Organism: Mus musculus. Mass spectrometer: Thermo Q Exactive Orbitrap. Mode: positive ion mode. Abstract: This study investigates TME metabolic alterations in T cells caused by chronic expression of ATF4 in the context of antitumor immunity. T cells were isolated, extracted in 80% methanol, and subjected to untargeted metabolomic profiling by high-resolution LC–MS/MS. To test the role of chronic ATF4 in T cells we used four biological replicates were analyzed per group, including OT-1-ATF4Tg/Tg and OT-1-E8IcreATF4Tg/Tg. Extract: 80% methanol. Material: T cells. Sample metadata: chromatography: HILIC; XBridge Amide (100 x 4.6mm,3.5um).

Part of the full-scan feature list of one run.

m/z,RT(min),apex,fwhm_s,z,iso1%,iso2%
268.165,5.00,3.0e4,22,-,-,-
180.102,5.00,2.8e4,12,-,-,-
200.103,5.02,7.8e4,318,-,-,-
84.044,5.02,3.2e4,25,-,-,-
414.215,5.05,6.8e5,15,1,24,-
376.258,5.05,2.9e5,7,1,25,-
431.128,5.05,2.7e5,39,-,-,-
452.229,5.05,1.9e5,42,-,-,-
759.571,5.05,1.3e5,15,-,-,-
270.315,5.05,1.3e5,19,-,-,-
231.143,5.05,8.3e4,96,-,-,-
785.337,5.05,7.7e4,30,-,-,-
435.315,5.05,5.1e4,22,-,-,-
214.118,5.05,4.7e4,87,-,-,-
165.113,5.05,3.7e4,20,-,-,-
171.076,5.05,3.5e4,67,-,-,-
744.588,5.05,3.3e4,15,-,-,-
195.160,5.08,5.7e5,62,-,-,-
132.085,5.08,1.6e5,20,-,-,-
131.129,5.08,1.4e5,115,-,-,-
242.150,5.08,1.1e5,110,-,-,-
138.102,5.08,9.8e4,136,-,-,-
171.113,5.08,9.5e4,89,-,-,-
104.107,5.08,7.9e4,34,-,-,-
154.097,5.08,6.1e4,97,-,-,-
208.013,5.08,4.2e4,45,-,-,-
144.149,5.08,3.7e4,20,-,-,-
90.111,5.08,3.2e4,20,-,-,-
194.117,5.08,2.9e4,18,-,-,-
132.098,5.11,6.3e5,18,-,-,-
236.122,5.11,1.4e5,89,-,-,-
523.600,5.11,4.7e4,50,-,-,-
114.893,5.11,3.6e4,17,-,-,-
118.072,5.11,3.4e4,39,-,-,-
132.120,5.14,1.4e5,7,-,-,-
132.066,5.16,1.6e5,93,-,-,-
838.556,5.16,9.4e4,32,-,-,-
132.090,5.16,8.8e4,55,-,-,-
96.064,5.16,8.0e4,142,-,-,-
181.108,5.16,7.0e4,104,-,-,-
432.132,5.16,4.6e4,42,-,-,-
195.076,5.16,4.5e4,69,-,-,-
147.055,5.16,3.7e4,8,-,-,-
198.149,5.16,3.6e4,25,-,-,-
840.571,5.19,1.8e5,22,1,50,18
508.581,5.19,1.2e5,39,-,-,-
812.541,5.19,9.6e4,27,1,50,-
289.186,5.19,9.5e4,114,-,-,-
288.253,5.19,5.7e4,57,-,-,-
837.541,5.19,4.2e4,25,-,-,-
299.100,5.19,3.9e4,25,-,-,-
678.504,5.19,3.3e4,13,-,-,-
134.071,5.19,3.2e4,25,-,-,-
269.107,5.19,3.0e4,30,-,-,-
788.541,5.22,2.1e5,13,1,43,-
813.682,5.22,1.8e5,34,1,67,-
166.081,5.22,1.4e5,18,-,-,-
814.557,5.22,1.1e5,8,1,52,-
787.666,5.22,8.2e4,23,1,56,-
132.120,5.22,7.1e4,8,-,-,-
876.556,5.22,5.5e4,10,-,-,-
128.107,5.22,4.5e4,72,-,-,-
704.520,5.22,3.4e4,29,-,-,-
227.122,5.22,2.9e4,18,-,-,-
880.588,5.25,5.9e5,13,1,43,-
762.525,5.25,4.5e5,13,1,49,15
312.362,5.25,2.7e5,10,1,23,-
703.573,5.25,2.5e5,30,1,48,14
161.092,5.25,1.7e5,47,-,-,-
815.698,5.25,1.6e5,13,1,52,-
852.556,5.25,5.4e4,20,-,-,-
202.144,5.25,5.2e4,104,-,-,-
776.540,5.25,5.0e4,13,-,-,-
878.570,5.25,4.3e4,10,-,-,-
828.512,5.25,4.2e4,22,-,-,-
734.494,5.25,3.2e4,8,-,-,-
409.143,5.25,3.1e4,20,-,-,-
882.603,5.27,3.8e5,15,1,45,15
854.572,5.27,2.2e5,12,1,48,-
118.083,5.27,1.3e5,8,-,-,-
132.113,5.27,9.5e4,15,-,-,-
146.060,5.27,7.2e4,283,-,-,-
818.588,5.27,5.4e4,20,-,-,-
166.093,5.27,4.8e4,27,-,-,-
198.087,5.27,4.1e4,72,-,-,-
156.042,5.27,3.9e4,92,-,-,-
158.092,5.27,3.3e4,45,-,-,-
65.019,5.27,2.9e4,28,-,-,-
476.407,5.30,1.4e5,27,1,35,-
256.300,5.33,1.5e5,10,-,-,-
84.057,5.33,7.3e4,171,-,-,-
207.185,5.36,4.4e4,22,-,-,-
819.591,5.36,3.6e4,15,-,-,-
304.167,5.39,1.4e5,28,-,-,-
138.066,5.39,7.6e4,158,-,-,-
168.065,5.39,6.3e4,33,-,-,-
261.232,5.39,4.1e4,8,-,-,-
272.150,5.39,3.9e4,97,-,-,-
130.098,5.39,3.8e4,87,-,-,-
161.993,5.41,6.0e4,117,-,-,-
